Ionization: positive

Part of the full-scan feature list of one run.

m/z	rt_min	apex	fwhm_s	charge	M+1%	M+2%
984.574	14.67	6.7e1	8	-	-	-
389.678	14.67	6.0e1	11	-	-	-
328.246	14.67	5.9e1	13	-	-	-
723.436	14.67	4.6e1	5	-	-	-
498.310	14.67	4.3e1	7	-	-	-
627.271	14.68	1.5e2	11	1	37	-
766.500	14.68	1.3e2	10	1	53	-
487.334	14.68	1.1e2	9	1	37	29
722.443	14.68	9.5e1	10	-	-	-
984.584	14.68	7.2e1	21	-	-	-
263.952	14.68	7.0e1	7	-	-	-
243.879	14.68	5.5e1	5	-	-	-
923.300	14.68	5.2e1	9	-	-	-
182.963	14.68	4.9e1	3	-	-	-
435.269	14.68	4.6e1	9	-	-	-
513.233	14.68	4.4e1	5	-	-	-
752.482	14.69	1.2e2	13	-	-	-
823.380	14.69	6.1e1	9	-	-	-
798.503	14.69	5.1e1	4	-	-	-
749.404	14.69	4.4e1	5	2	89	-
773.402	14.69	4.4e1	3	-	-	-
728.439	14.69	4.1e1	5	-	-	-
497.304	14.70	1.2e2	12	-	-	-
643.446	14.70	1.2e2	18	-	-	-
264.535	14.70	9.2e1	6	-	-	-
475.313	14.70	6.7e1	8	-	-	-
469.282	14.70	6.1e1	8	-	-	-
727.455	14.70	5.5e1	10	-	-	-
656.280	14.70	5.4e1	7	-	-	-
750.390	14.70	4.6e1	6	-	-	-
505.346	14.70	4.6e1	10	-	-	-
292.225	14.71	1.8e2	9	1	27	-
721.440	14.71	1.7e2	11	-	-	-
264.734	14.71	1.1e2	8	-	-	-
626.265	14.71	1.0e2	11	-	-	-
264.190	14.71	9.5e1	11	-	-	-
704.429	14.71	6.3e1	11	-	-	-
419.194	14.71	4.6e1	4	-	-	-
763.456	14.71	4.2e1	4	-	-	-
633.411	14.71	1.1e2	2	-	-	-
739.471	14.71	1.0e2	13	-	-	-
390.177	14.71	6.6e1	6	2	48	-
822.526	14.72	1.4e2	9	1	54	52
515.333	14.72	5.9e1	9	-	-	-
389.176	14.73	1.3e2	11	-	-	-
503.343	14.73	6.7e1	12	-	-	-
607.286	14.73	6.3e1	7	-	-	-
643.263	14.73	5.9e1	14	-	-	-
626.442	14.73	4.8e1	3	-	-	-
238.174	14.73	4.5e1	5	-	-	-
877.526	14.73	4.3e1	9	-	-	-
310.234	14.74	1.3e2	12	-	-	-
990.544	14.74	6.8e1	6	-	-	-
823.518	14.74	6.7e1	8	-	-	-
821.491	14.74	6.1e1	6	-	-	-
828.527	14.74	4.4e1	9	-	-	-
238.179	14.74	4.4e1	6	-	-	-
723.447	14.74	4.3e1	3	-	-	-
777.446	14.75	1.3e2	4	-	-	-
760.434	14.75	1.3e2	4	-	-	-
808.507	14.75	9.0e1	3	1	58	-
487.330	14.75	7.6e1	3	-	-	-
693.331	14.75	5.1e1	4	-	-	-
278.245	14.76	1.4e2	11	-	-	-
780.524	14.76	9.8e1	6	-	-	-
985.586	14.76	4.6e1	10	-	-	-
805.491	14.76	4.5e1	7	-	-	-
816.424	14.76	1.1e2	3	-	-	-
561.389	14.76	5.4e1	4	-	-	-
740.472	14.76	4.6e1	4	-	-	-
335.257	14.76	4.4e1	4	-	-	-
435.275	14.76	4.2e1	13	-	-	-
659.294	14.77	1.1e2	4	1	51	23
417.189	14.77	7.6e1	10	2	51	-
733.381	14.77	5.6e1	12	-	-	-
814.506	14.79	1.1e2	7	-	-	-
816.441	14.79	8.2e1	3	-	-	-
808.500	14.79	6.5e1	6	-	-	-
658.286	14.79	5.8e1	16	-	-	-
828.517	14.79	4.9e1	4	-	-	-
719.278	14.79	4.3e1	11	1	47	-
687.289	14.80	1.4e2	12	1	45	-
655.288	14.80	1.1e2	3	-	-	-
685.276	14.80	1.1e2	12	-	-	-
686.281	14.80	8.0e1	10	-	-	-
634.404	14.80	7.3e1	7	-	-	-
641.291	14.80	5.8e1	8	-	-	-
819.467	14.81	1.6e2	26	-	-	-
814.521	14.81	1.2e2	7	-	-	-
657.281	14.81	8.3e1	15	-	-	-
820.485	14.81	8.1e1	9	-	-	-
691.284	14.81	5.2e1	8	-	-	-
317.206	14.81	4.5e1	11	-	-	-
965.533	14.81	4.3e1	8	-	-	-
712.439	14.81	4.2e1	8	-	-	-
780.541	14.82	8.8e1	7	-	-	-
265.252	14.82	8.8e1	4	-	-	-
383.251	14.82	6.1e1	8	-	-	-
182.960	14.82	6.2e1	13	-	-	-
607.275	14.82	5.8e1	5	-	-	-
